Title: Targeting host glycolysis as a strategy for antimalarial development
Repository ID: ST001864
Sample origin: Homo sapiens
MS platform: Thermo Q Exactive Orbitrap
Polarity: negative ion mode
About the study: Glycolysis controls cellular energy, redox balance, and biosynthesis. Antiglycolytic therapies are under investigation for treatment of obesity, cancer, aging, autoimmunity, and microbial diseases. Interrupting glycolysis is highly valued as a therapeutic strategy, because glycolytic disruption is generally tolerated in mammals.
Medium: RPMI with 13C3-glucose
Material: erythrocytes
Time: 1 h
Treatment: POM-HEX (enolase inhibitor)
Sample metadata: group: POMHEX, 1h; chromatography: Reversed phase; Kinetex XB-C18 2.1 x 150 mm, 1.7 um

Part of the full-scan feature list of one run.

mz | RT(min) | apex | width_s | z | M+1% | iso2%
384.867 | 1.36 | 2.0e4 | 4 | - | - | -
136.943 | 1.37 | 6.1e4 | 6 | - | - | -
396.927 | 1.37 | 2.1e4 | 3 | - | - | -
97.039 | 1.38 | 1.6e5 | 71 | - | - | -
275.047 | 1.38 | 4.0e4 | 8 | - | - | -
259.073 | 1.38 | 3.5e4 | 8 | - | - | -
508.880 | 1.38 | 3.4e4 | 3 | - | - | -
492.906 | 1.38 | 2.8e4 | 4 | - | - | -
368.893 | 1.38 | 2.7e4 | 4 | - | - | -
213.049 | 1.38 | 2.5e4 | 5 | - | - | -
270.916 | 1.38 | 2.1e4 | 6 | - | - | -
144.037 | 1.38 | 1.9e4 | 4 | - | - | -
336.971 | 1.39 | 3.4e5 | 4 | 1 | 11 | 13
320.997 | 1.39 | 1.7e5 | 4 | - | - | -
85.039 | 1.39 | 9.8e4 | 22 | - | - | -
156.996 | 1.39 | 6.2e4 | 12 | - | - | -
141.021 | 1.39 | 5.8e4 | 10 | - | - | -
516.951 | 1.39 | 5.6e4 | 3 | - | - | -
436.906 | 1.39 | 4.2e4 | 4 | - | - | -
436.945 | 1.39 | 3.8e4 | 3 | - | - | -
213.085 | 1.39 | 3.4e4 | 4 | - | - | -
403.000 | 1.39 | 3.2e4 | 3 | - | - | -
172.000 | 1.39 | 2.8e4 | 4 | - | - | -
240.992 | 1.39 | 2.8e4 | 4 | - | - | -
156.026 | 1.39 | 2.7e4 | 3 | - | - | -
229.023 | 1.39 | 2.5e4 | 4 | - | - | -
228.039 | 1.39 | 2.4e4 | 3 | - | - | -
394.234 | 1.39 | 2.4e4 | 3 | - | - | -
308.939 | 1.39 | 2.4e4 | 4 | - | - | -
87.035 | 1.39 | 2.4e4 | 6 | - | - | -
473.307 | 1.39 | 2.3e4 | 4 | - | - | -
156.998 | 1.39 | 2.2e4 | 9 | - | - | -
299.002 | 1.40 | 2.6e5 | 13 | 1 | 17 | 22
352.945 | 1.40 | 2.6e5 | 4 | - | - | -
283.028 | 1.40 | 2.2e5 | 13 | 1 | 16 | 16
194.946 | 1.40 | 1.9e5 | 8 | - | - | -
434.948 | 1.40 | 1.9e5 | 4 | - | - | -
148.042 | 1.40 | 1.6e5 | 6 | - | - | -
178.972 | 1.40 | 1.6e5 | 6 | - | - | -
176.962 | 1.40 | 1.6e5 | 4 | - | - | -
160.988 | 1.40 | 1.3e5 | 5 | - | - | -
418.974 | 1.40 | 1.2e5 | 4 | - | - | -
396.979 | 1.40 | 1.2e5 | 5 | 1 | 20 | 32
450.922 | 1.40 | 1.0e5 | 4 | - | - | -
381.005 | 1.40 | 9.3e4 | 5 | 1 | 28 | -
294.960 | 1.40 | 8.9e4 | 4 | - | - | -
392.937 | 1.40 | 8.3e4 | 3 | - | - | -
314.905 | 1.40 | 6.6e4 | 4 | - | - | -
162.946 | 1.40 | 6.5e4 | 5 | - | - | -
478.982 | 1.40 | 6.3e4 | 4 | - | - | -
196.982 | 1.40 | 6.2e4 | 5 | - | - | -
310.934 | 1.40 | 6.2e4 | 4 | - | - | -
494.956 | 1.40 | 6.1e4 | 4 | - | - | -
532.925 | 1.40 | 6.0e4 | 3 | - | - | -
60.018 | 1.40 | 5.6e4 | 7 | - | - | -
354.942 | 1.40 | 5.5e4 | 4 | - | - | -
305.023 | 1.40 | 5.2e4 | 4 | - | - | -
141.010 | 1.40 | 5.0e4 | 4 | - | - | -
408.911 | 1.40 | 4.7e4 | 4 | - | - | -
146.972 | 1.40 | 4.7e4 | 5 | - | - | -
376.963 | 1.40 | 4.3e4 | 3 | - | - | -
278.929 | 1.40 | 4.3e4 | 4 | - | - | -
278.986 | 1.40 | 4.1e4 | 3 | - | - | -
404.958 | 1.40 | 3.9e4 | 5 | - | - | -
181.008 | 1.40 | 3.6e4 | 4 | - | - | -
246.020 | 1.40 | 3.5e4 | 4 | - | - | -
463.009 | 1.40 | 3.0e4 | 5 | - | - | -
236.065 | 1.40 | 3.0e4 | 3 | - | - | -
412.882 | 1.40 | 2.9e4 | 3 | - | - | -
378.922 | 1.40 | 2.8e4 | 3 | - | - | -
159.991 | 1.40 | 2.7e4 | 6 | - | - | -
365.031 | 1.40 | 2.7e4 | 4 | - | - | -
280.043 | 1.40 | 2.7e4 | 6 | - | - | -
239.997 | 1.40 | 2.7e4 | 4 | - | - | -
464.967 | 1.40 | 2.7e4 | 5 | - | - | -
502.935 | 1.40 | 2.4e4 | 3 | - | - | -
292.924 | 1.40 | 2.3e4 | 4 | - | - | -
277.033 | 1.40 | 2.3e4 | 4 | - | - | -
212.090 | 1.41 | 2.9e5 | 4 | - | - | -
374.245 | 1.41 | 2.6e5 | 4 | - | - | -
114.979 | 1.41 | 1.9e5 | 7 | - | - | -
434.266 | 1.41 | 1.8e5 | 4 | 1 | 21 | -
158.969 | 1.41 | 1.1e5 | 5 | - | - | -
198.074 | 1.41 | 9.2e4 | 4 | - | - | -
278.043 | 1.41 | 7.3e4 | 4 | - | - | -
330.879 | 1.41 | 5.3e4 | 4 | - | - | -
313.161 | 1.41 | 4.3e4 | 3 | - | - | -
294.903 | 1.41 | 4.1e4 | 3 | - | - | -
180.930 | 1.41 | 4.0e4 | 14 | - | - | -
100.963 | 1.41 | 3.9e4 | 7 | - | - | -
128.994 | 1.41 | 3.9e4 | 5 | - | - | -
218.022 | 1.41 | 3.8e4 | 3 | - | - | -
212.957 | 1.41 | 3.4e4 | 6 | - | - | -
196.934 | 1.41 | 3.2e4 | 9 | - | - | -
230.062 | 1.41 | 2.8e4 | 3 | - | - | -
240.076 | 1.41 | 2.8e4 | 5 | - | - | -
314.980 | 1.41 | 2.6e4 | 6 | - | - | -
333.950 | 1.41 | 2.6e4 | 7 | - | - | -
252.039 | 1.41 | 2.1e4 | 3 | - | - | -
144.953 | 1.41 | 2.0e4 | 4 | - | - | -
332.953 | 1.41 | 2.0e4 | 5 | - | - | -
241.074 | 1.41 | 1.9e4 | 6 | - | - | -
374.914 | 1.41 | 1.9e4 | 3 | - | - | -
201.032 | 1.41 | 1.6e4 | 7 | - | - | -
96.968 | 1.43 | 1.9e6 | 15 | - | - | -
180.065 | 1.43 | 5.4e5 | 5 | - | - | -
228.064 | 1.43 | 3.5e5 | 4 | - | - | -
214.048 | 1.43 | 1.1e5 | 4 | - | - | -
232.902 | 1.43 | 3.4e4 | 6 | - | - | -
192.017 | 1.43 | 1.9e4 | 3 | - | - | -
130.086 | 1.44 | 4.5e6 | 6 | 1 | 7 | -
266.020 | 1.44 | 3.6e4 | 4 | - | - | -
178.050 | 1.44 | 3.5e4 | 6 | - | - | -
113.925 | 1.44 | 3.2e4 | 4 | - | - | -
373.209 | 1.44 | 3.0e4 | 4 | - | - | -
216.928 | 1.44 | 2.7e4 | 7 | - | - | -
214.918 | 1.44 | 2.7e4 | 7 | - | - | -
170.079 | 1.44 | 2.3e4 | 4 | - | - | -
79.984 | 1.44 | 2.2e4 | 11 | - | - | -
370.075 | 1.44 | 2.0e4 | 3 | - | - | -
196.925 | 1.44 | 1.5e4 | 5 | - | - | -
262.921 | 1.44 | 1.2e4 | 4 | - | - | -
201.025 | 1.45 | 4.0e6 | 17 | 1 | 10 | 14
78.984 | 1.45 | 2.8e6 | 6 | - | - | -
65.957 | 1.45 | 5.2e4 | 13 | - | - | -
276.937 | 1.45 | 4.8e4 | 7 | - | - | -
160.014 | 1.45 | 4.5e4 | 7 | - | - | -
259.022 | 1.45 | 4.3e4 | 24 | - | - | -
159.938 | 1.45 | 2.9e4 | 12 | - | - | -
258.083 | 1.45 | 2.9e4 | 5 | - | - | -
260.963 | 1.45 | 2.4e4 | 7 | - | - | -
241.018 | 1.45 | 2.3e4 | 10 | - | - | -
256.991 | 1.45 | 1.9e4 | 5 | - | - | -
273.101 | 1.45 | 1.8e4 | 4 | - | - | -
250.046 | 1.45 | 1.4e4 | 3 | - | - | -
274.096 | 1.45 | 1.3e4 | 4 | - | - | -
96.968 | 1.46 | 2.0e6 | 9 | - | - | -
63.961 | 1.46 | 9.4e5 | 13 | - | - | -
78.957 | 1.46 | 4.6e5 | 24 | - | - | -
159.014 | 1.46 | 4.2e5 | 9 | 1 | 3 | 11
80.980 | 1.46 | 1.4e5 | 13 | - | - | -
178.959 | 1.46 | 1.2e5 | 7 | - | - | -
220.997 | 1.46 | 9.8e4 | 8 | - | - | -
347.040 | 1.46 | 9.4e4 | 25 | 1 | 14 | 20
238.981 | 1.46 | 8.4e4 | 8 | - | - | -
236.992 | 1.46 | 7.9e4 | 11 | - | - | -
144.998 | 1.46 | 5.9e4 | 6 | - | - | -
343.037 | 1.46 | 5.7e4 | 7 | - | - | -
301.026 | 1.46 | 4.1e4 | 5 | - | - | -
206.981 | 1.46 | 3.6e4 | 7 | - | - | -
157.034 | 1.46 | 2.7e4 | 9 | - | - | -
116.958 | 1.46 | 2.7e4 | 17 | - | - | -
174.001 | 1.46 | 2.6e4 | 10 | - | - | -
150.888 | 1.46 | 2.4e4 | 8 | - | - | -
305.069 | 1.46 | 2.4e4 | 10 | - | - | -
176.935 | 1.46 | 2.3e4 | 5 | - | - | -
345.034 | 1.46 | 1.9e4 | 8 | - | - | -
222.976 | 1.46 | 1.8e4 | 5 | - | - | -
611.144 | 1.46 | 1.7e4 | 15 | - | - | -
98.972 | 1.46 | 1.7e4 | 7 | - | - | -
303.112 | 1.46 | 1.6e4 | 5 | - | - | -
222.994 | 1.46 | 1.6e4 | 7 | - | - | -
174.946 | 1.46 | 1.6e4 | 21 | - | - | -
188.971 | 1.46 | 1.5e4 | 16 | - | - | -
220.970 | 1.46 | 1.5e4 | 5 | - | - | -
189.013 | 1.46 | 1.5e4 | 5 | - | - | -
180.957 | 1.46 | 1.3e4 | 5 | - | - | -
214.905 | 1.46 | 1.3e4 | 31 | - | - | -
94.979 | 1.47 | 1.2e6 | 5 | - | - | -
138.055 | 1.47 | 1.3e5 | 6 | - | - | -
117.003 | 1.47 | 5.4e4 | 11 | - | - | -
359.014 | 1.47 | 2.3e4 | 9 | - | - | -
134.951 | 1.47 | 1.4e4 | 8 | - | - | -
254.958 | 1.49 | 1.5e4 | 25 | - | - | -
164.943 | 1.49 | 1.2e4 | 6 | - | - | -
78.984 | 1.50 | 2.8e6 | 6 | 1 | 1 | -
60.016 | 1.50 | 1.5e6 | 3 | - | - | -
118.991 | 1.50 | 1.2e4 | 4 | - | - | -
94.979 | 1.51 | 2.2e6 | 3 | 1 | 1 | 4
178.910 | 1.51 | 2.2e5 | 8 | - | - | -
346.055 | 1.51 | 1.4e5 | 22 | 1 | 12 | -
96.958 | 1.51 | 1.1e5 | 12 | - | - | -
80.964 | 1.51 | 4.0e4 | 5 | - | - | -
93.971 | 1.51 | 2.9e4 | 8 | - | - | -
109.990 | 1.51 | 2.7e4 | 4 | - | - | -
212.910 | 1.51 | 2.5e4 | 32 | - | - | -
163.886 | 1.51 | 2.3e4 | 10 | - | - | -
180.960 | 1.51 | 2.2e4 | 10 | - | - | -
152.001 | 1.51 | 2.2e4 | 6 | - | - | -
95.979 | 1.51 | 2.1e4 | 7 | - | - | -
240.969 | 1.51 | 2.1e4 | 7 | - | - | -
210.900 | 1.51 | 2.0e4 | 8 | - | - | -
136.006 | 1.51 | 1.5e4 | 6 | - | - | -
255.945 | 1.51 | 1.5e4 | 14 | - | - | -
121.990 | 1.51 | 1.4e4 | 4 | - | - | -
135.970 | 1.51 | 1.3e4 | 11 | - | - | -
176.916 | 1.51 | 1.2e4 | 5 | - | - | -
254.948 | 1.51 | 1.1e4 | 11 | - | - | -
118.898 | 1.51 | 1.0e4 | 6 | - | - | -
117.995 | 1.53 | 6.8e4 | 7 | - | - | -
